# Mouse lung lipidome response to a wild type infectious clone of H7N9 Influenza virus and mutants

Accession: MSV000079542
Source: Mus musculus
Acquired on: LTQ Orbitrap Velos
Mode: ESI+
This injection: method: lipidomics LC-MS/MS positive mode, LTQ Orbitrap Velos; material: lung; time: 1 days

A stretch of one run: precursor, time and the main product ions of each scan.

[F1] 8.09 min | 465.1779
| m/z | rel. int. |
|---|---|
| 117.0092 | 70 |
| 181.0249 | 49 |
| 181.0616 | 56 |
| 229.0977 | 104 |
| 255.1692 | 42 |
| 321.0269 | 71 |
| 331.1288 | 999 |
| 369.1847 | 147 |
| 377.0897 | 419 |
| 387.1919 | 530 |
| 409.1124 | 140 |
| 433.1518 | 911 |
| 465.1805 | 126 |

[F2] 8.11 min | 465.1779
| m/z | rel. int. |
|---|---|
| 255.1678 | 68 |
| 331.2528 | 47 |
| 369.2496 | 63 |
| 377.3183 | 54 |
| 387.2230 | 892 |
| 388.1310 | 47 |
| 408.1266 | 44 |
| 409.1144 | 500 |
| 415.2330 | 47 |
| 420.3952 | 49 |
| 433.1895 | 999 |
| 434.0652 | 46 |
| 447.3437 | 113 |
| 448.1917 | 105 |

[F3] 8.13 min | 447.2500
| m/z | rel. int. |
|---|---|
| 99.0179 | 179 |
| 141.1718 | 634 |
| 148.9726 | 54 |
| 214.2133 | 95 |
| 289.1691 | 880 |
| 307.2665 | 500 |
| 365.3297 | 61 |
| 384.2483 | 132 |
| 388.1072 | 60 |
| 389.2498 | 68 |
| 391.2263 | 165 |
| 402.3472 | 111 |
| 405.4752 | 47 |
| 411.1826 | 48 |
| 428.8061 | 69 |
| 429.4360 | 274 |
| 431.0770 | 999 |

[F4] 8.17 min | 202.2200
| m/z | rel. int. |
|---|---|
| 141.0083 | 68 |
| 142.0200 | 999 |
| 160.0499 | 132 |
| 160.9248 | 222 |
| 170.1658 | 133 |
| 184.1499 | 304 |
| 185.2093 | 502 |

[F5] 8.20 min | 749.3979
| m/z | rel. int. |
|---|---|
| 116.0702 | 108 |
| 185.1276 | 999 |
| 187.1433 | 77 |
| 199.1432 | 61 |
| 230.1852 | 159 |
| 285.2273 | 120 |
| 506.2041 | 75 |
| 520.2202 | 90 |
| 749.3974 | 69 |

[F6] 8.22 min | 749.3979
| m/z | rel. int. |
|---|---|
| 185.0659 | 616 |
| 187.1596 | 46 |
| 199.1008 | 55 |
| 230.1907 | 235 |
| 244.2210 | 72 |
| 256.2139 | 81 |
| 285.1582 | 259 |
| 506.3364 | 112 |
| 520.2214 | 282 |
| 563.3161 | 305 |
| 565.3190 | 985 |
| 603.3167 | 999 |
| 604.2760 | 41 |
| 605.4518 | 230 |
| 617.3679 | 890 |
| 621.4415 | 40 |
| 674.3972 | 403 |
| 680.3483 | 53 |
| 706.5269 | 155 |
| 731.6741 | 62 |

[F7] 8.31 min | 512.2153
| m/z | rel. int. |
|---|---|
| 251.2363 | 52 |
| 312.2780 | 40 |
| 351.2033 | 72 |
| 391.1928 | 53 |
| 393.1969 | 44 |
| 405.3402 | 62 |
| 413.4368 | 63 |
| 421.3513 | 100 |
| 426.2921 | 64 |
| 438.2004 | 52 |
| 449.3578 | 648 |
| 451.3241 | 45 |
| 453.3185 | 69 |
| 454.3579 | 59 |
| 466.3081 | 114 |
| 467.2900 | 610 |
| 476.4905 | 46 |
| 477.4406 | 75 |
| 480.1000 | 79 |
| 493.4648 | 87 |
| 494.4851 | 361 |
| 495.3833 | 999 |

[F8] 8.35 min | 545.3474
| m/z | rel. int. |
|---|---|
| 122.9753 | 103 |
| 277.2084 | 92 |
| 301.0446 | 113 |
| 314.2503 | 111 |
| 341.3163 | 148 |
| 383.2606 | 105 |
| 404.4036 | 102 |
| 411.3121 | 146 |
| 420.2883 | 92 |
| 421.7794 | 206 |
| 424.4105 | 122 |
| 435.4483 | 147 |
| 445.3328 | 121 |
| 456.2792 | 97 |
| 462.3607 | 206 |
| 471.2375 | 116 |
| 482.4673 | 278 |
| 485.2242 | 220 |
| 487.4082 | 121 |
| 500.3708 | 156 |
| 501.2341 | 97 |
| 507.1274 | 206 |
| 509.2194 | 158 |
| 510.1215 | 134 |
| 517.4194 | 138 |
| 527.4616 | 999 |
| 528.3732 | 351 |
| 530.6451 | 159 |

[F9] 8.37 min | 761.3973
| m/z | rel. int. |
|---|---|
| 199.0749 | 90 |
| 201.1053 | 173 |
| 242.2086 | 98 |
| 297.2058 | 47 |
| 615.4084 | 113 |
| 617.3283 | 458 |
| 619.3973 | 999 |
| 761.4062 | 338 |

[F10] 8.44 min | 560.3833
| m/z | rel. int. |
|---|---|
| 153.0723 | 82 |
| 183.0158 | 105 |
| 191.1302 | 94 |
| 215.0644 | 86 |
| 313.2191 | 77 |
| 336.3504 | 68 |
| 345.1857 | 69 |
| 351.4248 | 112 |
| 393.7961 | 81 |
| 395.4278 | 181 |
| 403.2260 | 100 |
| 407.2221 | 86 |
| 409.0916 | 69 |
| 419.2014 | 79 |
| 438.9992 | 90 |
| 463.3520 | 155 |
| 465.2375 | 119 |
| 467.3870 | 129 |
| 474.9662 | 87 |
| 479.3337 | 112 |
| 487.2874 | 119 |
| 497.2132 | 366 |
| 512.3926 | 144 |
| 515.3288 | 907 |
| 516.1120 | 70 |
| 524.1902 | 245 |
| 542.4091 | 999 |
| 543.3895 | 497 |

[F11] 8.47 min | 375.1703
| m/z | rel. int. |
|---|---|
| 263.0456 | 482 |
| 319.1082 | 999 |
| 375.1706 | 523 |

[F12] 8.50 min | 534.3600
| m/z | rel. int. |
|---|---|
| 288.9074 | 61 |
| 304.9024 | 43 |
| 317.9108 | 45 |
| 322.9136 | 73 |
| 347.9210 | 149 |
| 375.1700 | 102 |
| 376.1734 | 480 |
| 377.1765 | 546 |
| 415.8548 | 61 |
| 431.2322 | 63 |
| 432.2358 | 419 |
| 433.2387 | 999 |
| 474.8683 | 458 |
| 475.8731 | 62 |
| 488.2976 | 109 |
| 489.3013 | 796 |
| 492.8779 | 205 |
| 534.3573 | 305 |

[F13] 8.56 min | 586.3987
| m/z | rel. int. |
|---|---|
| 201.2069 | 56 |
| 241.3005 | 49 |
| 267.2931 | 83 |
| 274.3452 | 50 |
| 361.3078 | 80 |
| 406.4109 | 81 |
| 431.3328 | 332 |
| 437.2513 | 50 |
| 487.3522 | 999 |
| 488.2223 | 112 |
| 505.3488 | 147 |
| 523.4591 | 186 |
| 525.2728 | 60 |
| 526.3720 | 414 |
| 527.3018 | 66 |
| 528.3921 | 97 |
| 529.4089 | 61 |
| 530.4436 | 82 |
| 531.2665 | 56 |
| 541.4747 | 263 |
| 543.2471 | 63 |
| 545.3851 | 90 |
| 549.0281 | 54 |
| 550.2236 | 95 |
| 550.8674 | 49 |
| 567.7103 | 79 |
| 568.4592 | 334 |
| 569.4669 | 482 |

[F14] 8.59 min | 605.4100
| m/z | rel. int. |
|---|---|
| 95.0851 | 999 |
| 97.1015 | 631 |
| 109.1010 | 879 |
| 265.2508 | 582 |
| 332.1155 | 290 |
| 355.3441 | 314 |
| 359.6883 | 297 |

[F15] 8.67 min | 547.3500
| m/z | rel. int. |
|---|---|
| 125.0827 | 113 |
| 133.0852 | 335 |
| 147.0813 | 148 |
| 149.0356 | 490 |
| 153.0303 | 157 |
| 165.0301 | 939 |
| 177.0302 | 999 |
| 211.0512 | 251 |
| 215.0820 | 256 |
| 220.8317 | 137 |
| 292.2316 | 148 |
| 340.2933 | 159 |
| 353.1793 | 198 |
| 366.8464 | 126 |
| 371.1960 | 232 |
| 376.1704 | 176 |
| 405.3178 | 182 |
| 460.2510 | 466 |
| 515.1959 | 215 |
| 545.3565 | 152 |

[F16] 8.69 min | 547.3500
| m/z | rel. int. |
|---|---|
| 164.9619 | 56 |
| 176.8441 | 44 |
| 341.0841 | 159 |
| 362.3399 | 95 |
| 371.2278 | 179 |
| 442.2802 | 151 |
| 448.2980 | 115 |
| 455.2124 | 49 |
| 487.2637 | 419 |
| 488.3130 | 138 |
| 502.2286 | 368 |
| 503.1167 | 42 |
| 515.2009 | 845 |
| 515.8798 | 80 |
| 529.3035 | 589 |
| 530.3611 | 999 |

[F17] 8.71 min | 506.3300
| m/z | rel. int. |
|---|---|
| 155.0096 | 80 |
| 320.1133 | 85 |
| 321.1169 | 70 |
| 375.1693 | 72 |
| 376.1736 | 689 |
| 377.1771 | 999 |
| 432.2336 | 139 |
| 433.2379 | 523 |
| 489.3033 | 107 |

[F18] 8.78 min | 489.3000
| m/z | rel. int. |
|---|---|
| 320.1094 | 69 |
| 321.1131 | 102 |
| 375.1699 | 92 |
| 376.1735 | 641 |
| 377.1763 | 999 |
| 432.2371 | 71 |
| 433.2387 | 296 |

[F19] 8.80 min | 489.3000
| m/z | rel. int. |
|---|---|
| 376.1854 | 73 |
| 377.1560 | 128 |
| 432.2603 | 306 |
| 433.2306 | 999 |

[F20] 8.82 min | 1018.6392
| m/z | rel. int. |
|---|---|
| 304.0979 | 76 |
| 389.0577 | 95 |
| 415.1704 | 105 |
| 500.3233 | 92 |
| 531.3298 | 999 |
| 532.4800 | 644 |
| 633.4573 | 83 |
| 733.1759 | 90 |
| 734.5615 | 156 |
| 755.5765 | 201 |
| 834.6016 | 101 |
| 856.8048 | 223 |
| 878.4851 | 133 |
| 879.2776 | 139 |
| 881.3801 | 277 |
| 887.4165 | 83 |
| 896.4225 | 311 |
| 899.8932 | 86 |
| 931.9360 | 77 |
| 933.3514 | 252 |
| 936.1658 | 91 |
| 959.9542 | 89 |
| 961.3549 | 151 |
| 975.0835 | 154 |
| 983.3944 | 139 |
| 989.0791 | 100 |
| 1000.3500 | 415 |
| 1001.2054 | 121 |

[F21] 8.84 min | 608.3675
| m/z | rel. int. |
|---|---|
| 175.1705 | 105 |
| 183.9358 | 111 |
| 205.0849 | 201 |
| 329.2509 | 114 |
| 402.2184 | 203 |
| 404.1324 | 97 |
| 409.3591 | 99 |
| 465.3942 | 91 |
| 467.2869 | 247 |
| 487.1055 | 195 |
| 501.4312 | 92 |
| 503.2744 | 222 |
| 509.3606 | 204 |
| 510.4006 | 619 |
| 524.0845 | 175 |
| 531.4297 | 97 |
| 545.4827 | 242 |
| 548.4626 | 372 |
| 550.3711 | 434 |
| 553.9825 | 102 |
| 563.3091 | 520 |
| 565.4929 | 96 |
| 567.1913 | 110 |
| 573.5332 | 118 |
| 576.3307 | 114 |
| 581.5422 | 120 |
| 590.2778 | 686 |
| 591.4182 | 999 |

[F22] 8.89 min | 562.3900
| m/z | rel. int. |
|---|---|
| 415.3229 | 45 |
| 431.2690 | 93 |
| 432.4111 | 47 |
| 452.3288 | 43 |
| 464.4546 | 57 |
| 475.1292 | 96 |
| 481.5175 | 79 |
| 487.2747 | 999 |
| 488.3407 | 98 |
| 499.3932 | 164 |
| 504.3718 | 53 |
| 506.3265 | 45 |
| 517.3188 | 449 |
| 544.3688 | 282 |
| 545.2963 | 189 |

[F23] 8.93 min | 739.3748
| m/z | rel. int. |
|---|---|
| 234.0790 | 145 |
| 313.2435 | 125 |
| 370.1152 | 156 |
| 393.2677 | 218 |
| 402.3510 | 129 |
| 450.4523 | 144 |
| 493.2112 | 126 |
| 494.8967 | 196 |
| 545.5387 | 263 |
| 552.0120 | 144 |
| 553.5005 | 281 |
| 554.5081 | 752 |
| 602.3348 | 152 |
| 613.5829 | 147 |
| 627.4352 | 117 |
| 641.6198 | 627 |
| 654.1179 | 125 |
| 673.5018 | 191 |
| 676.4379 | 435 |
| 679.1283 | 391 |
| 681.2271 | 276 |
| 694.6958 | 286 |
| 698.1957 | 151 |
| 702.3132 | 252 |
| 703.8593 | 142 |
| 707.3066 | 137 |
| 721.3782 | 999 |
| 722.4464 | 483 |

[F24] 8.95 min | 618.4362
| m/z | rel. int. |
|---|---|
| 131.9664 | 163 |
| 221.1639 | 45 |
| 291.2307 | 100 |
| 447.2680 | 116 |
| 497.2250 | 68 |
| 519.2963 | 49 |
| 520.5945 | 44 |
| 533.5140 | 96 |
| 537.3191 | 75 |
| 545.4681 | 78 |
| 546.4927 | 206 |
| 555.1404 | 272 |
| 556.2151 | 41 |
| 558.7043 | 57 |
| 559.5301 | 91 |
| 560.3981 | 876 |
| 573.3708 | 999 |
| 574.4431 | 62 |
| 583.4598 | 80 |
| 600.4345 | 447 |
| 601.4285 | 262 |

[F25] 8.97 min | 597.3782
| m/z | rel. int. |
|---|---|
| 235.2009 | 78 |
| 338.0311 | 76 |
| 353.2636 | 65 |
| 356.2567 | 96 |
| 362.3865 | 87 |
| 394.1514 | 79 |
| 396.3537 | 77 |
| 411.2727 | 62 |
| 441.3746 | 76 |
| 469.4684 | 94 |
| 476.5373 | 126 |
| 482.0681 | 75 |
| 483.1926 | 87 |
| 483.9538 | 65 |
| 497.2346 | 77 |
| 512.1237 | 155 |
| 515.1843 | 74 |
| 523.1144 | 69 |
| 524.2751 | 83 |
| 525.3445 | 106 |
| 534.6090 | 88 |
| 537.3585 | 199 |
| 541.2648 | 218 |
| 552.4262 | 344 |
| 561.1523 | 218 |
| 576.6680 | 384 |
| 579.4861 | 999 |
| 580.4397 | 85 |

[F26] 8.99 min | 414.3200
| m/z | rel. int. |
|---|---|
| 144.9977 | 61 |
| 193.1165 | 65 |
| 211.1218 | 171 |
| 217.1364 | 44 |
| 337.2325 | 55 |
| 351.2130 | 58 |
| 355.2153 | 145 |
| 369.1448 | 999 |
| 396.3547 | 49 |
| 397.3277 | 64 |

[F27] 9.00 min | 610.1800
| m/z | rel. int. |
|---|---|
| 149.0441 | 430 |
| 167.0546 | 78 |
| 221.0831 | 509 |
| 225.0415 | 78 |
| 239.0935 | 268 |
| 266.9981 | 139 |
| 281.0496 | 301 |
| 285.0081 | 999 |
| 299.0605 | 398 |
| 326.9663 | 40 |
| 344.9751 | 157 |
| 355.0681 | 760 |
| 400.9827 | 260 |
| 415.0340 | 57 |
| 418.9934 | 155 |

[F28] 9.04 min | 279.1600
| m/z | rel. int. |
|---|---|
| 81.0889 | 142 |
| 123.0858 | 258 |
| 137.0486 | 322 |
| 148.9696 | 186 |
| 151.0997 | 202 |
| 161.1677 | 74 |
| 163.0887 | 66 |
| 165.1927 | 201 |
| 167.1035 | 72 |
| 169.1017 | 45 |
| 173.1840 | 85 |
| 177.1201 | 122 |
| 179.1162 | 211 |
| 181.1203 | 123 |
| 183.1964 | 70 |
| 187.0829 | 75 |
| 191.1328 | 69 |
| 195.1707 | 225 |
| 197.1864 | 57 |
| 205.0665 | 948 |
| 209.1266 | 275 |
| 219.2437 | 79 |
| 223.2299 | 244 |
| 233.2204 | 43 |
| 237.1807 | 47 |
| 243.1899 | 578 |
| 261.2233 | 999 |
| 262.2620 | 65 |

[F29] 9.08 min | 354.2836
| m/z | rel. int. |
|---|---|
| 103.0479 | 999 |
| 175.0199 | 754 |
| 336.3608 | 87 |
| 337.1907 | 346 |

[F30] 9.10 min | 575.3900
| m/z | rel. int. |
|---|---|
| 177.1048 | 51 |
| 209.1923 | 43 |
| 251.0176 | 72 |
| 371.1769 | 45 |
| 404.2600 | 53 |
| 426.1268 | 72 |
| 432.4339 | 54 |
| 450.3670 | 55 |
| 460.0769 | 60 |
| 477.2858 | 64 |
| 487.4107 | 86 |
| 488.3102 | 137 |
| 491.0737 | 49 |
| 503.5990 | 42 |
| 515.4952 | 46 |
| 520.1458 | 45 |
| 530.3038 | 999 |
| 533.5368 | 71 |
| 537.3832 | 44 |
| 539.7722 | 73 |
| 543.3854 | 53 |
| 557.3983 | 300 |
| 567.0641 | 47 |

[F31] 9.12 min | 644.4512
| m/z | rel. int. |
|---|---|
| 217.1312 | 47 |
| 282.9797 | 218 |
| 286.1400 | 49 |
| 339.3548 | 65 |
| 347.1077 | 43 |
| 356.9767 | 48 |
| 378.8818 | 102 |
| 458.5368 | 44 |
| 487.3369 | 133 |
| 510.3434 | 42 |
| 523.3099 | 50 |
| 539.4577 | 46 |
| 540.5176 | 56 |
| 544.6872 | 54 |
| 547.3799 | 70 |
| 581.3571 | 157 |
| 584.4207 | 72 |
| 585.2283 | 287 |
| 586.2234 | 72 |
| 599.4587 | 106 |
| 600.2750 | 999 |
| 601.2433 | 329 |
| 602.1567 | 52 |
| 608.5522 | 73 |
| 612.4157 | 59 |
| 626.4468 | 317 |
| 627.4410 | 718 |
| 635.8864 | 42 |

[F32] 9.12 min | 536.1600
| m/z | rel. int. |
|---|---|
| 149.0442 | 460 |
| 167.0548 | 106 |
| 221.0834 | 118 |
| 223.0625 | 102 |
| 239.0941 | 49 |
| 281.0500 | 720 |
| 299.0605 | 999 |
| 341.0164 | 86 |
| 344.9745 | 158 |
| 359.0268 | 159 |
| 377.1774 | 58 |
| 378.1792 | 68 |
| 415.0348 | 486 |
| 433.2421 | 61 |
| 434.2425 | 112 |
| 435.2423 | 63 |
| 490.3052 | 60 |
| 503.1053 | 73 |

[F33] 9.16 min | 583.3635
| m/z | rel. int. |
|---|---|
| 309.2314 | 64 |
| 342.4040 | 52 |
| 345.1288 | 104 |
| 363.4006 | 81 |
| 369.2450 | 158 |
| 374.1911 | 47 |
| 389.1973 | 56 |
| 397.3756 | 49 |
| 440.2902 | 52 |
| 479.1432 | 144 |
| 482.4731 | 275 |
| 497.2165 | 62 |
| 509.2102 | 270 |
| 510.5766 | 242 |
| 523.1900 | 140 |
| 524.4542 | 152 |
| 525.3392 | 961 |
| 526.3217 | 104 |
| 527.3770 | 76 |
| 537.5560 | 91 |
| 538.3076 | 226 |
| 542.4401 | 148 |
| 547.1057 | 87 |
| 548.2553 | 169 |
| 553.5356 | 43 |
| 565.3845 | 999 |
| 566.3923 | 170 |
| 575.1745 | 234 |

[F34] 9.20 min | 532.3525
| m/z | rel. int. |
|---|---|
| 319.1072 | 43 |
| 375.1705 | 999 |
| 431.2327 | 829 |
| 487.2950 | 270 |
| 532.3516 | 55 |

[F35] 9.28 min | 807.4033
| m/z | rel. int. |
|---|---|
| 116.0701 | 270 |
| 130.0850 | 40 |
| 159.1116 | 133 |
| 184.0718 | 66 |
| 197.1276 | 64 |
| 199.1428 | 722 |
| 201.1584 | 999 |
| 268.1967 | 42 |
| 343.2324 | 643 |
| 661.2978 | 113 |
| 732.3669 | 53 |

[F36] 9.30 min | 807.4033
| m/z | rel. int. |
|---|---|
| 184.1418 | 84 |
| 199.1386 | 557 |
| 201.0692 | 91 |
| 343.1780 | 999 |
| 344.2490 | 152 |
| 483.9133 | 50 |
| 551.1288 | 55 |
| 621.5415 | 58 |
| 622.5757 | 454 |
| 661.3910 | 341 |
| 662.3837 | 76 |
| 663.3567 | 90 |
| 667.3031 | 104 |
| 686.1729 | 94 |
| 702.5513 | 120 |
| 706.3177 | 84 |
| 708.5925 | 55 |
| 720.5359 | 175 |
| 722.3252 | 77 |
| 724.0890 | 73 |
| 732.4042 | 996 |
| 733.3674 | 192 |
| 744.2770 | 50 |
| 747.4249 | 120 |
| 762.7543 | 77 |
| 771.3870 | 80 |
| 776.6699 | 69 |
| 789.5105 | 570 |

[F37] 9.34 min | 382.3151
| m/z | rel. int. |
|---|---|
| 103.0603 | 999 |
| 175.1785 | 469 |
| 250.0754 | 43 |
| 319.2689 | 74 |
| 322.1121 | 98 |
| 337.2382 | 509 |
| 338.0691 | 45 |
| 340.2484 | 42 |
| 347.2664 | 92 |
| 364.3629 | 287 |
| 365.2597 | 536 |

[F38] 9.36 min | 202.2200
| m/z | rel. int. |
|---|---|
| 102.9792 | 45 |
| 115.9688 | 48 |
| 142.0921 | 999 |
| 142.8352 | 51 |
| 156.1080 | 43 |
| 160.0096 | 120 |
| 160.9786 | 505 |
| 161.9583 | 162 |
| 170.1099 | 66 |
| 179.0163 | 46 |
| 184.1708 | 576 |
| 185.1399 | 855 |

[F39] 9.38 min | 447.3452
| m/z | rel. int. |
|---|---|
| 141.0358 | 796 |
| 148.9717 | 154 |
| 211.0625 | 47 |
| 287.9404 | 77 |
| 289.1412 | 991 |
| 307.1256 | 553 |
| 311.2888 | 175 |
| 342.0740 | 45 |
| 342.9358 | 60 |
| 384.1994 | 106 |
| 387.0195 | 63 |
| 390.3605 | 40 |
| 391.1704 | 566 |
| 401.3814 | 43 |
| 402.2737 | 58 |
| 429.2612 | 318 |
| 430.2464 | 131 |
| 431.0502 | 999 |

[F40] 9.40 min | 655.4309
| m/z | rel. int. |
|---|---|
| 201.1390 | 64 |
| 245.1582 | 57 |
| 313.2871 | 61 |
| 451.4211 | 60 |
| 456.3434 | 51 |
| 461.2699 | 370 |
| 466.1290 | 54 |
| 470.4018 | 319 |
| 495.4418 | 48 |
| 525.1998 | 104 |
| 531.4170 | 65 |
| 532.3274 | 57 |
| 539.3971 | 57 |
| 543.2795 | 105 |
| 545.3470 | 201 |
| 556.3748 | 77 |
| 557.7210 | 60 |
| 571.2291 | 77 |
| 579.0544 | 89 |
| 592.3497 | 86 |
| 595.2587 | 100 |
| 597.5140 | 150 |
| 599.3214 | 999 |
| 607.3276 | 75 |
| 611.0728 | 98 |
| 625.2637 | 53 |
| 637.2935 | 326 |
| 638.8572 | 101 |

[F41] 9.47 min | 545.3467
| m/z | rel. int. |
|---|---|
| 147.1034 | 155 |
| 174.1871 | 95 |
| 179.1320 | 232 |
| 237.1103 | 252 |
| 240.2202 | 81 |
| 311.2816 | 69 |
| 331.3015 | 274 |
| 371.2148 | 89 |
| 398.2863 | 54 |
| 403.1916 | 207 |
| 404.2782 | 96 |
| 415.4481 | 215 |
| 457.5084 | 237 |
| 459.9641 | 152 |
| 481.0988 | 111 |
| 482.2620 | 472 |
| 485.4875 | 245 |
| 487.4576 | 207 |
| 489.2183 | 579 |
| 499.3655 | 329 |
| 500.4675 | 209 |
| 502.6924 | 94 |
| 506.9563 | 85 |
| 527.6212 | 999 |
| 528.4485 | 315 |

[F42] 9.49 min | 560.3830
| m/z | rel. int. |
|---|---|
| 194.0886 | 132 |
| 195.0431 | 114 |
| 239.0464 | 98 |
| 253.2570 | 143 |
| 281.9455 | 186 |
| 311.2667 | 140 |
| 341.8689 | 154 |
| 359.4367 | 184 |
| 365.3036 | 167 |
| 428.4217 | 117 |
| 430.4126 | 121 |
| 432.4061 | 149 |
| 437.3297 | 111 |
| 447.2042 | 191 |
| 455.2458 | 159 |
| 461.2521 | 596 |
| 485.3590 | 97 |
| 486.7568 | 148 |
| 487.3584 | 476 |
| 497.3381 | 124 |
| 502.3983 | 109 |
| 515.3183 | 419 |
| 519.1716 | 101 |
| 523.9857 | 89 |
| 531.2574 | 89 |
| 542.2404 | 599 |
| 543.5154 | 999 |
| 551.6611 | 113 |

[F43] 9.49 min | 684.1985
| m/z | rel. int. |
|---|---|
| 149.0441 | 437 |
| 167.0542 | 103 |
| 221.0833 | 374 |
| 223.0602 | 67 |
| 225.0415 | 400 |
| 239.0936 | 208 |
| 266.9985 | 59 |
| 281.0503 | 143 |
| 285.0083 | 352 |
| 299.0604 | 189 |
| 324.9850 | 63 |
| 341.0157 | 593 |
| 355.0679 | 314 |
| 359.0270 | 999 |
| 400.9832 | 137 |
| 418.9935 | 88 |
| 429.0846 | 46 |

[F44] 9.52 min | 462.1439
| m/z | rel. int. |
|---|---|
| 100.1120 | 148 |
| 103.0933 | 82 |
| 151.0390 | 92 |
| 165.0299 | 211 |
| 190.1361 | 78 |
| 193.0894 | 101 |
| 195.0045 | 93 |
| 241.0624 | 132 |
| 249.9277 | 73 |
| 297.1224 | 185 |
| 336.2123 | 85 |
| 353.1857 | 999 |
| 354.1892 | 803 |
| 359.0314 | 135 |
| 405.1568 | 267 |
| 406.1598 | 448 |
| 453.0452 | 76 |

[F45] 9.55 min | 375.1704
| m/z | rel. int. |
|---|---|
| 263.0457 | 513 |
| 319.1083 | 999 |
| 375.1707 | 528 |

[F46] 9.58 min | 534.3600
| m/z | rel. int. |
|---|---|
| 347.9186 | 71 |
| 375.1665 | 152 |
| 376.1738 | 445 |
| 377.1765 | 633 |
| 431.2352 | 64 |
| 432.2360 | 420 |
| 433.2389 | 999 |
| 474.8683 | 187 |
| 475.8676 | 43 |
| 488.2946 | 115 |
| 489.3011 | 681 |
| 492.8767 | 70 |
| 534.3597 | 269 |

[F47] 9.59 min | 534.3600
| m/z | rel. int. |
|---|---|
| 432.2619 | 142 |
| 433.2393 | 206 |
| 488.3360 | 444 |
| 489.2758 | 999 |
| 489.9652 | 43 |

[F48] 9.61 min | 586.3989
| m/z | rel. int. |
|---|---|
| 255.0238 | 47 |
| 307.1786 | 43 |
| 362.3528 | 82 |
| 385.3888 | 65 |
| 395.4049 | 45 |
| 415.2495 | 43 |
| 431.3077 | 189 |
| 480.2670 | 93 |
| 482.3459 | 44 |
| 487.3945 | 999 |
| 505.4505 | 67 |
| 515.4039 | 57 |
| 523.4844 | 117 |
| 526.2645 | 291 |
| 528.3228 | 62 |
| 541.2763 | 235 |
| 545.3158 | 104 |
| 550.2977 | 98 |
| 551.3984 | 62 |
| 568.2989 | 136 |
| 569.4249 | 351 |

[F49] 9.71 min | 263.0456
| m/z | rel. int. |
|---|---|
| 109.1169 | 47 |
| 137.1003 | 46 |
| 141.1159 | 65 |
| 147.0982 | 70 |
| 149.0647 | 62 |
| 163.0755 | 88 |
| 165.1354 | 48 |
| 175.1433 | 100 |
| 179.1573 | 45 |
| 180.9498 | 45 |
| 189.0656 | 206 |
| 203.1910 | 122 |
| 205.1734 | 105 |
| 207.1147 | 40 |
| 218.1807 | 60 |
| 219.0825 | 54 |
| 221.0293 | 83 |
| 227.2615 | 65 |
| 228.0193 | 46 |
| 235.0872 | 60 |
| 244.2740 | 51 |
| 245.1710 | 999 |
| 246.1128 | 144 |

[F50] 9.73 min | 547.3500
| m/z | rel. int. |
|---|---|
| 362.3795 | 172 |
| 442.2799 | 128 |
| 459.3318 | 47 |
| 484.3452 | 43 |
| 487.4265 | 184 |
| 488.4051 | 97 |
| 501.3894 | 43 |
| 502.2742 | 386 |
| 515.2964 | 78 |
| 529.3543 | 551 |
| 530.4084 | 999 |

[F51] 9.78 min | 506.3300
| m/z | rel. int. |
|---|---|
| 155.0093 | 109 |
| 265.2514 | 70 |
| 353.1837 | 66 |
| 375.1667 | 50 |
| 376.1737 | 413 |
| 377.1768 | 630 |
| 432.2357 | 256 |
| 433.2386 | 921 |
| 461.2186 | 999 |
| 489.3006 | 515 |
